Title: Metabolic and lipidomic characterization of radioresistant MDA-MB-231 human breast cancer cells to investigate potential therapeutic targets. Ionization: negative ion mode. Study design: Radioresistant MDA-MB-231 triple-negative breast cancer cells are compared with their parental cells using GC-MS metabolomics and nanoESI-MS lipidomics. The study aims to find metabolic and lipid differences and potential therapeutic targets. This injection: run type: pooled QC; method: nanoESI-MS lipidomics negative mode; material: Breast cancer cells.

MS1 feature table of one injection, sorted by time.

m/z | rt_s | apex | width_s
552.4 | 49 | 3.8e3 | 4
640.1 | 49 | 3.7e3 | 3
744.6 | 49 | 3.2e3 | 5
613.1 | 49 | 5.9e3 | 14
617.1 | 49 | 5.5e3 | 5
722.5 | 49 | 3.3e3 | 4
610.8 | 49 | 7.3e3 | 6
588.1 | 49 | 6.1e3 | 5
776.6 | 49 | 4.2e3 | 8
746.6 | 49 | 3.6e3 | 6
863.6 | 49 | 5.6e3 | 3
591.9 | 49 | 5.4e3 | 2
551.1 | 49 | 3.8e3 | 4
575.7 | 49 | 3.2e3 | 1
1089.3 | 49 | 2.8e3 | 5
599.3 | 49 | 2.8e3 | 7
549.9 | 50 | 4.3e3 | 8
616.8 | 50 | 3.5e3 | 5
631.1 | 50 | 3.3e3 | 7
844.5 | 50 | 3.1e3 | 7
553.3 | 50 | 3.1e3 | 7
582.3 | 50 | 7.1e3 | 2
510.6 | 50 | 4.0e3 | 1
784.3 | 50 | 4.0e3 | 2
533.5 | 50 | 3.6e3 | 6
1086.5 | 50 | 2.9e3 | 7
792.6 | 50 | 2.9e3 | 4
1038.4 | 50 | 2.9e3 | 4
816.5 | 50 | 2.9e3 | 3
560.6 | 50 | 6.4e3 | 4
835.6 | 50 | 6.4e3 | 5
808.7 | 50 | 5.2e3 | 2
560.2 | 50 | 5.0e3 | 8
889.6 | 50 | 3.5e3 | 6
597.4 | 50 | 3.5e3 | 1
592.8 | 50 | 3.0e3 | 6
642.3 | 50 | 2.9e3 | 2
1060.5 | 50 | 2.8e3 | 7
863.7 | 50 | 5.8e3 | 2
806.6 | 50 | 4.9e3 | 14
1062.4 | 50 | 3.4e3 | 5
792.4 | 50 | 3.3e3 | 9
1039.4 | 50 | 3.1e3 | 8
604.9 | 50 | 3.0e3 | 5
790.4 | 50 | 5.8e3 | 11
559.5 | 50 | 5.3e3 | 1
510.1 | 50 | 3.9e3 | 9
1067.3 | 50 | 3.8e3 | 3
630.8 | 50 | 3.7e3 | 11
569.2 | 50 | 3.6e3 | 5
1037.6 | 50 | 3.4e3 | 9
551.2 | 50 | 3.9e3 | 5
1061.9 | 50 | 3.0e3 | 2
747.7 | 50 | 6.7e3 | 3
595.0 | 50 | 7.4e3 | 12
608.6 | 50 | 7.3e3 | 2
509.1 | 50 | 7.2e3 | 8
568.2 | 50 | 6.6e3 | 4
864.6 | 50 | 3.9e3 | 3
883.6 | 50 | 3.8e3 | 2
861.5 | 50 | 3.7e3 | 7
748.4 | 50 | 3.5e3 | 2
600.7 | 50 | 3.4e3 | 14
693.5 | 50 | 3.2e3 | 10
834.0 | 50 | 2.9e3 | 5
590.2 | 51 | 5.9e3 | 7
1042.0 | 51 | 2.9e3 | 5
612.4 | 51 | 7.1e3 | 18
593.7 | 51 | 7.0e3 | 1
590.0 | 51 | 5.2e3 | 4
550.1 | 51 | 5.0e3 | 10
557.0 | 51 | 5.4e3 | 9
587.6 | 51 | 5.3e3 | 4
774.5 | 51 | 3.9e3 | 11
639.8 | 51 | 3.6e3 | 3
844.4 | 51 | 3.3e3 | 8
642.2 | 51 | 3.3e3 | 7
745.6 | 51 | 2.9e3 | 8
643.0 | 51 | 2.9e3 | 4
534.5 | 51 | 7.2e3 | 4
538.8 | 51 | 6.6e3 | 1
758.2 | 51 | 5.2e3 | 11
589.1 | 51 | 4.2e3 | 6
861.7 | 51 | 4.0e3 | 3
557.9 | 51 | 3.6e3 | 9
591.1 | 51 | 4.6e3 | 6
1041.4 | 51 | 3.5e3 | 4
1064.6 | 51 | 3.4e3 | 17
816.3 | 51 | 2.8e3 | 5
628.4 | 51 | 2.8e3 | 2
578.1 | 51 | 7.0e3 | 6
560.1 | 51 | 5.3e3 | 7
579.1 | 51 | 4.7e3 | 7
836.5 | 51 | 4.5e3 | 7
810.1 | 51 | 4.5e3 | 22
1065.2 | 51 | 3.8e3 | 9
816.4 | 51 | 3.3e3 | 11
598.0 | 51 | 3.3e3 | 3
506.8 | 51 | 3.1e3 | 5
1060.3 | 51 | 3.0e3 | 9
807.9 | 51 | 6.9e3 | 21
567.0 | 51 | 5.8e3 | 9
538.4 | 51 | 5.5e3 | 8
593.2 | 51 | 4.7e3 | 7
757.8 | 51 | 4.6e3 | 6
834.2 | 51 | 4.3e3 | 2
1068.0 | 51 | 3.8e3 | 9
883.5 | 51 | 3.3e3 | 4
766.5 | 51 | 3.3e3 | 8
1029.8 | 51 | 2.9e3 | 8
759.7 | 51 | 7.0e3 | 2
834.5 | 51 | 4.8e3 | 5
524.2 | 51 | 2.8e3 | 8
759.1 | 52 | 6.4e3 | 2
577.7 | 52 | 4.7e3 | 2
833.7 | 52 | 3.4e3 | 8
626.1 | 52 | 3.4e3 | 9
1040.0 | 52 | 3.3e3 | 1
599.9 | 52 | 3.2e3 | 6
1061.7 | 52 | 3.0e3 | 7
508.1 | 52 | 2.8e3 | 7
835.6 | 52 | 6.0e3 | 5
806.9 | 52 | 5.6e3 | 13
599.9 | 52 | 3.8e3 | 7
794.5 | 52 | 3.0e3 | 1
748.3 | 52 | 3.0e3 | 1
624.1 | 52 | 2.9e3 | 7
539.0 | 52 | 7.1e3 | 13
785.0 | 52 | 6.2e3 | 5
597.2 | 52 | 4.3e3 | 8
820.3 | 52 | 2.9e3 | 6
783.5 | 52 | 2.8e3 | 1
749.8 | 52 | 2.8e3 | 2
568.4 | 52 | 6.0e3 | 2
616.9 | 52 | 4.7e3 | 6
533.2 | 52 | 4.6e3 | 1
555.1 | 52 | 3.0e3 | 4
642.1 | 52 | 2.9e3 | 1
578.2 | 52 | 5.0e3 | 1
577.3 | 52 | 4.8e3 | 5
1064.8 | 52 | 4.0e3 | 10
576.8 | 52 | 3.3e3 | 4
1061.7 | 52 | 2.9e3 | 4
608.1 | 52 | 6.4e3 | 3
511.1 | 52 | 5.3e3 | 8
818.1 | 52 | 3.4e3 | 2
615.7 | 53 | 5.8e3 | 2
592.1 | 53 | 5.7e3 | 5
718.6 | 53 | 5.6e3 | 4
805.5 | 53 | 4.7e3 | 15
809.3 | 53 | 4.3e3 | 4
580.7 | 53 | 3.8e3 | 1
1014.7 | 53 | 3.2e3 | 4
575.6 | 53 | 3.2e3 | 5
835.0 | 53 | 3.1e3 | 8
775.8 | 53 | 2.8e3 | 2
818.4 | 53 | 5.9e3 | 6
640.2 | 53 | 2.9e3 | 3
592.2 | 53 | 6.8e3 | 6
582.2 | 53 | 6.4e3 | 7
632.9 | 53 | 5.0e3 | 4
634.1 | 53 | 3.6e3 | 10
549.1 | 53 | 3.5e3 | 7
510.3 | 53 | 3.5e3 | 3
864.6 | 53 | 3.4e3 | 6
596.2 | 53 | 6.9e3 | 5
586.5 | 53 | 6.7e3 | 1
588.9 | 53 | 4.5e3 | 1
567.7 | 53 | 3.9e3 | 3
557.0 | 53 | 5.7e3 | 1
630.2 | 53 | 4.1e3 | 8
591.0 | 53 | 3.9e3 | 9
831.3 | 53 | 3.5e3 | 4
1041.6 | 53 | 3.1e3 | 2
589.0 | 53 | 5.4e3 | 11
784.0 | 53 | 5.1e3 | 6
759.1 | 53 | 4.7e3 | 1
750.5 | 53 | 3.6e3 | 9
832.9 | 53 | 3.5e3 | 10
721.7 | 53 | 3.2e3 | 2
635.0 | 53 | 3.1e3 | 11
533.1 | 53 | 3.4e3 | 13
631.9 | 53 | 3.1e3 | 6
616.3 | 53 | 6.0e3 | 2
614.1 | 53 | 5.3e3 | 8
538.5 | 53 | 5.1e3 | 4
776.5 | 53 | 4.2e3 | 5
784.7 | 53 | 4.1e3 | 3
634.4 | 53 | 3.3e3 | 4
1086.0 | 53 | 3.0e3 | 10
624.2 | 53 | 2.9e3 | 5
581.7 | 53 | 2.9e3 | 2
597.1 | 54 | 4.7e3 | 10
567.2 | 54 | 4.5e3 | 1
1068.6 | 54 | 4.1e3 | 6
804.4 | 54 | 3.2e3 | 5
821.5 | 54 | 2.8e3 | 3
790.3 | 54 | 5.8e3 | 7
580.0 | 54 | 5.0e3 | 7
577.5 | 54 | 4.7e3 | 5
